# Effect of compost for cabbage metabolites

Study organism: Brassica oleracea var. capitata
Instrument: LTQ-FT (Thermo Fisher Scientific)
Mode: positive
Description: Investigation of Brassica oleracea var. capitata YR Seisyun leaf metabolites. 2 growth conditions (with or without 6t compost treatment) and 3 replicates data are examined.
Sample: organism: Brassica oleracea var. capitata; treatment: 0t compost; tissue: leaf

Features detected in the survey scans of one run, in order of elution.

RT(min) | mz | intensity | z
26.26 | 430.170 | 5.1e4 | -
26.43 | 379.038 | 7.2e4 | -
26.43 | 236.184 | 6.3e4 | -
26.43 | 602.310 | 5.9e4 | -
26.60 | 377.041 | 9.5e4 | -
26.63 | 235.180 | 3.7e5 | -
26.69 | 737.228 | 2.4e5 | 1
26.69 | 978.322 | 8.0e4 | 1
26.82 | 469.353 | 5.8e4 | -
26.91 | 236.184 | 8.6e4 | -
26.94 | 707.217 | 5.4e4 | 1
27.11 | 469.353 | 5.8e4 | -
27.11 | 726.359 | 4.9e4 | -
27.67 | 236.184 | 8.4e4 | -
27.73 | 810.397 | 6.8e4 | -
27.73 | 810.373 | 5.1e4 | -
27.92 | 469.353 | 5.6e4 | -
28.01 | 235.180 | 3.8e5 | -
28.24 | 236.184 | 8.4e4 | -
28.30 | 236.184 | 6.8e4 | -
28.50 | 235.180 | 3.5e5 | -
28.50 | 469.353 | 6.5e4 | -
28.72 | 235.180 | 3.6e5 | -
29.09 | 236.184 | 9.6e4 | -
29.09 | 469.353 | 6.0e4 | -
29.18 | 540.946 | 7.1e4 | -
29.28 | 235.180 | 3.8e5 | 1
29.43 | 609.256 | 8.5e4 | -
29.48 | 236.184 | 8.5e4 | -
29.48 | 609.269 | 6.3e4 | -
29.57 | 236.184 | 9.3e4 | -
29.80 | 469.353 | 6.1e4 | -
29.93 | 235.180 | 3.7e5 | 1
30.16 | 810.899 | 5.6e4 | -
30.79 | 235.180 | 4.0e5 | -
31.04 | 540.612 | 1.0e5 | -
31.18 | 235.180 | 3.9e5 | -
31.29 | 236.184 | 8.9e4 | -
31.65 | 235.180 | 3.9e5 | -
31.92 | 236.184 | 9.0e4 | -
31.92 | 611.287 | 5.4e4 | -
32.07 | 1118.720 | 2.3e5 | -
32.25 | 236.184 | 8.3e4 | -
32.34 | 266.232 | 5.0e4 | -
32.37 | 235.180 | 3.9e5 | -
32.49 | 469.353 | 7.8e4 | -
32.55 | 235.180 | 3.6e5 | -
32.91 | 469.353 | 8.1e4 | -
32.97 | 235.180 | 3.7e5 | 1
33.18 | 235.180 | 3.9e5 | -
33.54 | 316.284 | 2.4e5 | 1
33.62 | 235.180 | 4.1e5 | -
33.77 | 235.180 | 4.0e5 | -
33.89 | 1119.724 | 1.6e5 | -
34.04 | 236.184 | 8.7e4 | -
34.19 | 235.180 | 4.1e5 | 1
34.19 | 469.353 | 7.2e4 | -
34.19 | 235.176 | 7.1e4 | -
34.31 | 378.039 | 5.4e4 | -
34.37 | 235.180 | 4.1e5 | 1
34.72 | 318.300 | 3.3e5 | 1
34.72 | 318.297 | 7.5e4 | -
34.72 | 318.293 | 6.0e4 | 1
34.75 | 810.415 | 2.6e5 | -
34.75 | 1120.727 | 5.9e4 | -
34.83 | 235.180 | 4.3e5 | -
35.07 | 236.184 | 9.7e4 | -
35.16 | 376.029 | 9.1e4 | -
35.34 | 811.417 | 1.1e5 | -
35.61 | 469.353 | 7.1e4 | -
35.73 | 236.184 | 9.9e4 | -
35.81 | 235.180 | 4.3e5 | 1
35.96 | 694.400 | 9.0e4 | 1
35.96 | 677.374 | 8.7e4 | 1
36.08 | 540.946 | 8.5e4 | -
36.08 | 378.039 | 5.8e4 | -
36.14 | 609.291 | 5.1e4 | -
36.26 | 235.180 | 4.1e5 | -
36.35 | 235.180 | 4.5e5 | 1
36.44 | 377.041 | 1.2e5 | -
36.44 | 379.038 | 8.6e4 | 1
36.47 | 404.206 | 2.6e5 | 1
36.47 | 266.232 | 1.7e5 | 1
36.49 | 387.180 | 1.8e5 | 1
36.49 | 762.211 | 8.1e4 | 1
36.49 | 790.379 | 6.9e4 | 1
36.49 | 995.453 | 6.1e4 | 1
36.52 | 504.259 | 9.0e4 | 1
36.52 | 249.206 | 5.6e4 | -
36.54 | 253.081 | 1.2e5 | -
36.56 | 126.541 | 6.1e4 | -
36.59 | 126.542 | 1.0e5 | -
36.59 | 639.258 | 9.2e4 | 1
36.67 | 253.083 | 2.1e6 | 1
36.67 | 253.081 | 1.2e6 | 1
36.67 | 294.112 | 9.1e4 | -
36.69 | 253.085 | 7.5e6 | 1
36.69 | 505.164 | 1.6e6 | 1
36.69 | 254.089 | 1.2e6 | 1
36.69 | 126.542 | 2.6e5 | -
